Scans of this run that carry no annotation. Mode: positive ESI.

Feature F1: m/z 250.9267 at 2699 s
{249.0087, 1000}  {232.0035, 40}  {230.9607, 158}  {213.0952, 128}

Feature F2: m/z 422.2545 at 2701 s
{420.0969, 1000}  {411.9149, 39}  {405.9284, 27}  {404.9723, 400}  {403.7106, 248}  {402.6646, 281}  {392.1963, 45}  {386.8652, 141}  {385.6611, 50}  {384.8847, 57}  {376.8876, 49}  {375.9779, 125}  {374.9520, 51}  {374.0327, 39}  {362.9536, 28}  {362.1315, 47}  {361.0931, 167}  {360.1012, 88}  {358.7512, 26}  {335.0409, 41}  {299.1030, 38}  {275.8748, 57}  {239.1310, 131}  {234.9106, 74}  {208.9907, 116}  {197.0405, 51}  {170.9371, 25}  {126.9462, 29}

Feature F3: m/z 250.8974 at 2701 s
{248.9470, 1000}  {231.7146, 21}  {230.8940, 206}  {205.0426, 136}

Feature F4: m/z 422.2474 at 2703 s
{420.1169, 1000}  {411.8148, 101}  {406.7772, 26}  {405.8132, 64}  {404.8291, 431}  {403.2218, 221}  {402.4244, 134}  {392.3183, 40}  {387.0066, 67}  {385.7535, 61}  {377.1051, 63}  {376.1054, 146}  {374.4124, 66}  {363.9357, 54}  {363.0603, 93}  {362.0568, 52}  {361.4423, 43}  {358.9583, 33}  {344.9787, 57}  {339.0132, 23}  {334.1114, 29}  {318.0784, 24}  {239.9524, 35}  {239.1120, 300}  {211.0225, 32}  {209.9847, 31}  {209.0066, 30}  {141.1309, 51}

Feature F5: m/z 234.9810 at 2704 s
{216.9589, 1000}  {199.2108, 22}  {157.0201, 113}

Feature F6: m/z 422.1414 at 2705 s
{420.1043, 1000}  {411.9066, 75}  {406.0203, 51}  {405.1786, 319}  {403.9207, 105}  {403.0595, 289}  {402.1005, 73}  {387.0897, 61}  {385.0392, 90}  {378.8207, 47}  {378.0046, 27}  {375.9755, 73}  {374.4630, 64}  {367.0598, 44}  {362.9428, 104}  {360.9187, 180}  {360.2258, 109}  {350.7154, 48}  {335.0373, 23}  {285.0523, 29}  {284.0730, 43}  {239.0491, 158}  {211.0214, 23}  {208.8607, 111}  {166.9534, 26}  {148.9962, 62}  {128.0415, 28}  {126.9321, 22}

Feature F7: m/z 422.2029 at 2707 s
{420.0457, 1000}  {414.7199, 32}  {406.0135, 77}  {405.1555, 465}  {404.1685, 162}  {403.0194, 344}  {387.1613, 43}  {384.6910, 109}  {378.9938, 34}  {378.0689, 65}  {377.0986, 61}  {376.1020, 161}  {375.0563, 168}  {374.1992, 74}  {362.9744, 201}  {361.8913, 46}  {361.0368, 192}  {359.8147, 48}  {352.8569, 40}  {349.9816, 39}  {342.9228, 74}  {321.1297, 36}  {239.1485, 210}  {234.9480, 52}  {208.9641, 53}  {149.1783, 105}  {135.1136, 51}  {127.0856, 64}

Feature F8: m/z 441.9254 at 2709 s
{439.9242, 134}  {424.8953, 1000}  {424.0401, 365}  {423.0888, 675}  {422.2952, 357}  {406.8254, 218}  {406.0420, 152}  {404.6883, 583}  {397.0411, 146}  {396.1682, 112}  {395.1364, 158}  {394.1742, 196}  {388.3918, 195}  {384.0707, 249}  {382.8647, 48}  {381.0331, 99}  {379.9895, 73}  {370.7571, 166}  {367.0060, 45}  {358.8394, 54}  {356.2293, 67}  {352.7470, 532}  {350.2032, 73}  {338.9439, 54}  {335.0722, 156}  {291.0060, 158}  {229.9142, 520}  {216.9740, 59}

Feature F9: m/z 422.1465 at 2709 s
{420.0487, 1000}  {411.5018, 84}  {405.1788, 547}  {404.4706, 471}  {403.0220, 507}  {385.9255, 55}  {384.7218, 163}  {376.9648, 128}  {376.0496, 203}  {374.7734, 180}  {373.8300, 43}  {363.0342, 135}  {362.0406, 220}  {360.9188, 458}  {336.1439, 47}  {324.9957, 38}  {309.1130, 44}  {294.1613, 53}  {293.1814, 51}  {272.7490, 38}  {240.0395, 74}  {239.0122, 213}  {208.8796, 116}  {208.2007, 69}  {193.1676, 55}  {170.9575, 95}  {109.0910, 54}  {86.1067, 119}

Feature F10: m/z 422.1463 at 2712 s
{420.0175, 1000}  {406.0296, 64}  {404.9611, 553}  {403.2514, 358}  {398.0887, 40}  {387.0749, 143}  {384.8889, 100}  {377.2182, 41}  {376.0346, 63}  {374.6943, 133}  {368.7969, 42}  {363.1227, 58}  {361.9560, 36}  {360.9392, 385}  {356.9111, 73}  {344.7330, 53}  {342.3793, 42}  {294.9637, 47}  {240.2007, 56}  {239.1562, 258}  {234.9510, 36}  {219.7719, 35}  {213.1431, 41}  {208.9764, 70}  {207.0743, 71}  {128.0806, 39}  {106.9990, 35}  {86.1092, 134}

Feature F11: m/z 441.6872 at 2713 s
{439.9160, 241}  {424.9064, 1000}  {423.9330, 686}  {422.9721, 962}  {422.1762, 291}  {406.8711, 436}  {406.0033, 354}  {404.7113, 752}  {398.0584, 69}  {397.0010, 96}  {396.0014, 171}  {394.4785, 250}  {393.8387, 75}  {383.9429, 167}  {382.8896, 83}  {381.0300, 136}  {379.3134, 144}  {370.8691, 76}  {370.2643, 97}  {369.0302, 139}  {356.9970, 119}  {355.9578, 107}  {352.9104, 502}  {352.2043, 103}  {350.2754, 146}  {335.0471, 182}  {291.1047, 188}  {229.9740, 446}

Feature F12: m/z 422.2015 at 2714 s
{419.9780, 1000}  {406.0971, 58}  {405.0263, 479}  {404.2339, 196}  {403.1249, 305}  {402.2903, 84}  {387.2136, 38}  {384.8719, 64}  {377.0687, 48}  {376.2071, 136}  {374.9817, 151}  {374.1259, 32}  {362.9729, 125}  {362.0722, 63}  {361.1052, 245}  {360.2095, 79}  {341.0772, 44}  {338.1667, 30}  {334.9802, 31}  {330.9982, 32}  {295.2500, 32}  {294.0681, 50}  {238.8900, 160}  {236.7438, 31}  {210.8885, 29}  {208.9627, 73}  {168.1188, 37}  {149.0104, 48}

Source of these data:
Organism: Natronocalculus amylovorans
MS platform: LTQ XL
Study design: Intact polar lipids of halo(alkali)philic archaea from hypersaline lakes were profiled, one run per strain. The design is a survey of lipid composition across species, with no experimental treatment.
Material: archaeal biomass lipid extract
Setting: hypersaline lake isolate
Title: Lipidome of archaea From Hypersaline Lakes2
Keywords: amylolytic natronoarchaea, sulfur-respiring haloarchaea, hypersaline lakes, lipids, archaea
